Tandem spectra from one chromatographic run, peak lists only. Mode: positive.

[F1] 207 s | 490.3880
strong (>30%): 100.114 237.160 432.349
medium (5-30%): 83.087 135.077 166.048 237.152 429.124 448.338 473.159

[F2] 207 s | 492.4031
strong (>30%): 102.129 363.172 419.238 475.296
medium (5-30%): 251.046 307.111 492.404
weak (<5%): 60.084

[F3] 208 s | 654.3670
strong (>30%): 637.340
medium (5-30%): 353.187 581.276 654.366

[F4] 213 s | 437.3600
strong (>30%): 256.964 419.355
medium (5-30%): 149.022 274.971 316.988 317.023 377.055 392.281 419.385 437.366

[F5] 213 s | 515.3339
strong (>30%): 515.337
medium (5-30%): 453.336 455.329 471.343 498.346
weak (<5%): 326.850 420.360 455.306 455.373 480.375

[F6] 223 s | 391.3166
strong (>30%): 149.024
medium (5-30%): 167.034 279.160

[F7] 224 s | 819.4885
strong (>30%): 742.438
medium (5-30%): 219.175 653.382 819.499
weak (<5%): 220.097 429.254

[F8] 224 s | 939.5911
strong (>30%): 881.527 939.604
medium (5-30%): 479.280 581.454 881.572
weak (<5%): 532.279

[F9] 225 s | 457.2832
strong (>30%): 323.227 341.238 457.284
medium (5-30%): 155.031 397.261 397.297 439.372
weak (<5%): 173.048 401.230

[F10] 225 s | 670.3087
strong (>30%): 653.282
medium (5-30%): 329.097 541.163 597.219 670.313

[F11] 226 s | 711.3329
strong (>30%): 711.329
medium (5-30%): 59.065 135.061 616.068

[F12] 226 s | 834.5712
strong (>30%): 817.546 834.575
medium (5-30%): 576.270 632.335 660.400 688.398 761.480 772.531
weak (<5%): 336.192

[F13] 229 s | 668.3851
strong (>30%): 651.357
medium (5-30%): 237.166 279.123 353.191 413.198 415.218 595.299 651.389 668.387

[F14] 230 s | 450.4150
strong (>30%): 59.063 347.315 415.355 433.364
medium (5-30%): 59.076 60.065 151.096 341.052 387.364 397.345

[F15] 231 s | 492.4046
strong (>30%): 102.128 363.173 475.296 492.405
medium (5-30%): 307.109 419.236

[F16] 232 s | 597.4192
strong (>30%): 279.243 317.180 562.471 562.503 580.285 580.502
medium (5-30%): 319.220 335.189 543.475 544.489

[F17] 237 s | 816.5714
strong (>30%): 816.571
medium (5-30%): 184.073 798.565
weak (<5%): 185.075 675.510 696.391 716.484 756.379 799.624 813.997

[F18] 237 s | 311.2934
strong (>30%): 123.117 239.241 277.174 294.185 294.210
medium (5-30%): 71.088 109.103 221.112 250.985

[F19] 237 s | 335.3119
strong (>30%): 335.317
medium (5-30%): 149.025 256.968 256.983 263.259

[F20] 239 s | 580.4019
strong (>30%): 119.085 563.368 580.396
medium (5-30%): 184.073 425.338 429.298 429.315 443.288 545.384 563.389

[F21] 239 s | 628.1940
strong (>30%): 355.070 371.102 628.194
medium (5-30%): 223.063 266.999 281.051 297.083 341.019 429.087 445.116

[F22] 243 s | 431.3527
strong (>30%): 298.281 431.349
medium (5-30%): 151.074 167.070 174.150 177.090 203.099 297.284 403.349 403.385

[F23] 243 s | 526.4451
strong (>30%): 88.113 526.445
medium (5-30%): 327.211 413.266
weak (<5%): 89.062 133.084 136.062

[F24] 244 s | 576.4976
strong (>30%): 279.230 559.469 576.494
medium (5-30%): 447.343 523.458 541.462
weak (<5%): 375.323

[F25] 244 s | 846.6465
strong (>30%): 351.327 391.286 439.340 456.365 846.647
medium (5-30%): 149.024 184.073 361.307 397.302 828.558

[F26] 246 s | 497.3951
strong (>30%): 156.069 256.973 283.172 444.388 462.397
medium (5-30%): 59.061 184.079 332.920 420.359 480.395

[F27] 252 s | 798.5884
strong (>30%): 391.284
medium (5-30%): 149.024 167.034 279.159

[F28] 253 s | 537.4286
strong (>30%): 59.063 282.052 299.066 337.207 417.158 417.292 477.325 519.290
medium (5-30%): 281.048 502.399

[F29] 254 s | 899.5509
strong (>30%): 899.553
medium (5-30%): 163.113 658.278 714.335 770.409
weak (<5%): 219.173 506.246 640.271 779.420 839.418

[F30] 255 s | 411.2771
strong (>30%): 149.024 351.258
medium (5-30%): 150.027 151.030 167.037 355.194 369.258 369.271 393.240 394.229

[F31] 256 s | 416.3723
strong (>30%): 399.254 399.332
medium (5-30%): 199.072 255.188 299.155 304.085 398.289 399.351

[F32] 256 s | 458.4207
strong (>30%): 88.113 398.295
medium (5-30%): 173.043 283.258 286.156 315.185 416.305 440.353 441.314 458.422

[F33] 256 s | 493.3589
strong (>30%): 102.129 103.130 364.177 420.236 433.260 476.296 476.373
medium (5-30%): 363.171 415.321 451.266

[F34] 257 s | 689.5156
strong (>30%): 184.074 689.520
medium (5-30%): 384.239 509.251 629.344
weak (<5%): 299.105 672.419

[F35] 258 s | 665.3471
strong (>30%): 119.086 133.067 237.163 441.185 665.343
medium (5-30%): 111.058 279.123 307.116 315.142 603.446

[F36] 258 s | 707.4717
strong (>30%): 219.174 707.472
medium (5-30%): 163.114 578.324 634.387 690.445
weak (<5%): 416.203 522.258

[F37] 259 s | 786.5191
strong (>30%): 786.514
medium (5-30%): 184.074 379.218 396.294
weak (<5%): 59.063 396.224 413.266 724.337 726.378 768.538

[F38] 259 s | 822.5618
strong (>30%): 804.556 822.558
medium (5-30%): 184.075

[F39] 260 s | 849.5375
strong (>30%): 849.539
medium (5-30%): 219.175 514.217 608.263 664.320
weak (<5%): 163.111 179.112 217.158 720.373 776.431

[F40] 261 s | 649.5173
strong (>30%): 184.073 649.516
medium (5-30%): 185.075 186.077
weak (<5%): 299.135 562.399 613.400

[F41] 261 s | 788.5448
strong (>30%): 788.542
medium (5-30%): 184.073
weak (<5%): 397.294 398.293 415.299 728.401 770.514 770.545 770.618 771.368

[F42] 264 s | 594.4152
strong (>30%): 577.387 594.411
medium (5-30%): 119.085 279.235 391.282 443.309 457.299 505.068 541.453 559.474

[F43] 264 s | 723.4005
strong (>30%): 723.398
medium (5-30%): 59.065 173.153 175.138 289.250 663.370 714.545
weak (<5%): 59.053 347.294 619.330

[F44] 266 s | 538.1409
strong (>30%): 207.031 223.066 281.052 299.062 521.112
medium (5-30%): 191.011 225.045 283.029 297.085 538.144

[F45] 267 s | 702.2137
strong (>30%): 355.069 371.104 429.091 445.118 702.216
medium (5-30%): 223.065 266.999 281.053 341.020 667.179

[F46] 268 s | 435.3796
strong (>30%): 125.062 153.053 225.109 235.162 365.269 374.932 405.224 417.333 417.377 435.384

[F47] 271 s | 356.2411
strong (>30%): 339.345 356.240
medium (5-30%): 162.947 222.022 253.143 262.254 304.307 322.319 338.347 347.237

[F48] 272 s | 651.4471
strong (>30%): 184.073 219.175 651.448
medium (5-30%): 198.084 235.149 261.108 416.253 591.439 634.298 634.429

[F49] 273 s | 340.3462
strong (>30%): 227.173 270.280 305.250 323.319
medium (5-30%): 98.975 222.790 222.894 252.238 323.184 323.246

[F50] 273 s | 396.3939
strong (>30%): 59.063 149.023
medium (5-30%): 71.088 101.061 113.136 249.083 261.165 379.212 379.236 396.393

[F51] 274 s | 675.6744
strong (>30%): 184.074 185.077 338.341 675.670
medium (5-30%): 186.076 321.316 615.406

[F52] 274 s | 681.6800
strong (>30%): 344.351
medium (5-30%): 621.413 664.479 681.690
weak (<5%): 219.172

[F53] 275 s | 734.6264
strong (>30%): 397.292 415.305 734.628
medium (5-30%): 149.021 184.070 285.165 327.086 415.289 554.513 716.501

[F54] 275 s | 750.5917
strong (>30%): 413.266
medium (5-30%): 343.159
weak (<5%): 360.176

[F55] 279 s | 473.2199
strong (>30%): 417.160 473.222
medium (5-30%): 147.021 229.001 305.034 361.098
weak (<5%): 165.032

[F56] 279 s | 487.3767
strong (>30%): 445.366 487.374
medium (5-30%): 59.062 165.092 427.357 469.364
weak (<5%): 151.076 179.070

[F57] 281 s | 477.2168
strong (>30%): 279.116 335.178 361.099 417.159
medium (5-30%): 215.141 223.052 271.205 305.034
weak (<5%): 213.163

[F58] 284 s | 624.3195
strong (>30%): 624.317
medium (5-30%): 511.191 512.194 567.252 568.257
weak (<5%): 223.051 224.055 455.128 456.128 510.194

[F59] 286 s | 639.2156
strong (>30%): 509.186 510.190 621.311 622.314
medium (5-30%): 223.052 279.115 453.123 454.127 565.249 566.252

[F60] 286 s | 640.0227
strong (>30%): 510.189 622.314
medium (5-30%): 223.052 453.123 454.126 509.186 566.252 623.319
weak (<5%): 279.115 336.181

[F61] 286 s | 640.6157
strong (>30%): 511.192 567.255 623.317
medium (5-30%): 336.182 454.127 455.130 510.190 566.253 622.316
weak (<5%): 337.184

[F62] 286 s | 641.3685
strong (>30%): 624.319
medium (5-30%): 511.191 512.194 567.253 568.255 623.317
weak (<5%): 455.130

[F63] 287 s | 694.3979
strong (>30%): 694.404
medium (5-30%): 74.099 579.526 621.323
weak (<5%): 184.073 509.178 579.557 621.299

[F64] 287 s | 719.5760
strong (>30%): 184.074 719.570
weak (<5%): 465.345 701.565

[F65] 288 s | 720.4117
strong (>30%): 720.417
medium (5-30%): 100.114 184.073 565.239 621.307 660.262
weak (<5%): 185.075 343.099 702.570 718.102

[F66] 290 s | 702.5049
strong (>30%): 341.019 355.071 371.102 429.089 445.120 702.507
medium (5-30%): 184.074 223.064 281.052 667.179

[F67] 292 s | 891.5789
strong (>30%): 219.174 519.201 524.279 575.265 631.327 687.388 743.449 891.585
medium (5-30%): 468.219 800.475

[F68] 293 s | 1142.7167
strong (>30%): 621.310 638.338
medium (5-30%): 487.375 565.250 1125.694 1142.713

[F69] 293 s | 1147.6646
strong (>30%): 643.293 1147.670
medium (5-30%): 527.372
weak (<5%): 661.315

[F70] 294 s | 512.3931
strong (>30%): 375.329 407.352 435.347 512.399
medium (5-30%): 125.059 391.358 417.339 421.368 449.365 495.367

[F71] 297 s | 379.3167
strong (>30%): 214.954 379.320
medium (5-30%): 149.024 172.945 232.964 256.965 258.961 275.012 319.005
weak (<5%): 276.975

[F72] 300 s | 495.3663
strong (>30%): 419.352 495.370
medium (5-30%): 125.059 153.055 413.266
weak (<5%): 169.048

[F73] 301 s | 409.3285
strong (>30%): 149.025 150.027 392.288
medium (5-30%): 57.072 167.035 168.038 279.158 409.325
weak (<5%): 279.169 391.326

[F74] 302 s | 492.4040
strong (>30%): 102.129 363.173 419.239 475.300
medium (5-30%): 251.049 307.114 387.927 411.094 475.272 492.400

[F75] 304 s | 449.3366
strong (>30%): 59.063 431.397 449.342
weak (<5%): 58.890

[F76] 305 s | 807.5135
strong (>30%): 183.137 184.074 734.437 772.478
medium (5-30%): 678.370 746.482 790.556 807.517

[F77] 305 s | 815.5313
strong (>30%): 184.075 219.172 580.343 686.378 797.539 798.503
medium (5-30%): 362.166 658.378 675.540 714.458

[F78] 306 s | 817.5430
strong (>30%): 688.394 817.548
medium (5-30%): 163.112 179.105 219.174 470.229 526.287 632.326 744.454 800.519

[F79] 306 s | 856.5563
strong (>30%): 856.567
medium (5-30%): 697.519 698.520 796.492 796.518 798.546
weak (<5%): 59.063 184.068 304.028

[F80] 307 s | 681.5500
strong (>30%): 681.547
medium (5-30%): 498.486 622.476 639.319
weak (<5%): 280.262 387.199 433.150 468.474 474.462 621.296

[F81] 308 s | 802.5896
strong (>30%): 784.583 802.588
medium (5-30%): 184.074

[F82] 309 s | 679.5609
strong (>30%): 184.074 185.078 186.077 679.553
medium (5-30%): 59.064 622.482
weak (<5%): 187.083 623.483 675.511 676.544

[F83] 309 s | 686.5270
strong (>30%): 184.074 514.463 638.460 675.544 686.525
medium (5-30%): 219.177 376.206 377.183 596.363 675.568

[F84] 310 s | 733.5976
strong (>30%): 184.073 675.543

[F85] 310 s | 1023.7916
strong (>30%): 675.539 697.528 1023.795
medium (5-30%): 184.074 519.496 638.460 698.537 901.475 1005.627 1005.671

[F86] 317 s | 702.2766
strong (>30%): 184.073
weak (<5%): 125.000

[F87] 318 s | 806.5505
strong (>30%): 806.555
medium (5-30%): 184.073 650.440 661.466
weak (<5%): 222.088 537.344 606.411 621.431 724.534 748.548

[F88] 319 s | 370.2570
strong (>30%): 162.948 361.256 370.260
medium (5-30%): 104.110 118.918 136.931 184.077 262.249
weak (<5%): 180.957 262.275

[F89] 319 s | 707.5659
strong (>30%): 707.564
medium (5-30%): 524.504 648.497
weak (<5%): 184.074 494.494 500.482 518.484

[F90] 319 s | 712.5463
strong (>30%): 664.467 701.561 712.545
medium (5-30%): 184.073 500.472 518.496 540.470 653.470
weak (<5%): 500.500 682.992

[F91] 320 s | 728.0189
strong (>30%): 184.072 728.020
medium (5-30%): 469.270 500.482 540.478 695.405 698.486 710.548
weak (<5%): 664.458 719.022

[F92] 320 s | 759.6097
strong (>30%): 701.560
medium (5-30%): 184.074

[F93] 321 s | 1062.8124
strong (>30%): 701.560 1062.820
medium (5-30%): 664.456 723.514 723.540 723.568
weak (<5%): 184.075 575.519 699.535 712.540

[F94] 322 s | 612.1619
strong (>30%): 281.053 297.082 355.069 612.164
medium (5-30%): 207.031 223.065 225.046 299.063 373.081 595.147

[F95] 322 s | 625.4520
strong (>30%): 195.076 625.458
medium (5-30%): 153.065 287.141 565.438
weak (<5%): 414.386 429.369 547.434

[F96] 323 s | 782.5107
strong (>30%): 184.074 217.157 219.173 346.176 564.343
medium (5-30%): 260.163 641.524 665.488 724.548 752.495

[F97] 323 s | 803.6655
strong (>30%): 184.074 803.663
medium (5-30%): 413.268 786.510
weak (<5%): 219.173 350.173 568.341 702.569 741.509 785.586

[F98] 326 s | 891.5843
strong (>30%): 219.174 799.511 891.582
medium (5-30%): 346.175 362.172 564.341 581.346 743.445 782.509 804.552

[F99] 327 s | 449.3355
strong (>30%): 59.063 432.355
medium (5-30%): 167.066 431.348
weak (<5%): 168.079

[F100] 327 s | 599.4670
strong (>30%): 599.464
medium (5-30%): 259.106 507.395 525.389 543.403 581.445
weak (<5%): 357.204 381.243 469.315 469.329

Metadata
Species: Homo sapiens
Study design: Plasma lipidomics of patients with metabolic syndrome across several clinic visits, compared with control subjects. Pooled plasma, experiment pools and lipid standards serve as quality controls.
Sample: material: plasma; clinical group: metabolic syndrome; time: visit 4
Project: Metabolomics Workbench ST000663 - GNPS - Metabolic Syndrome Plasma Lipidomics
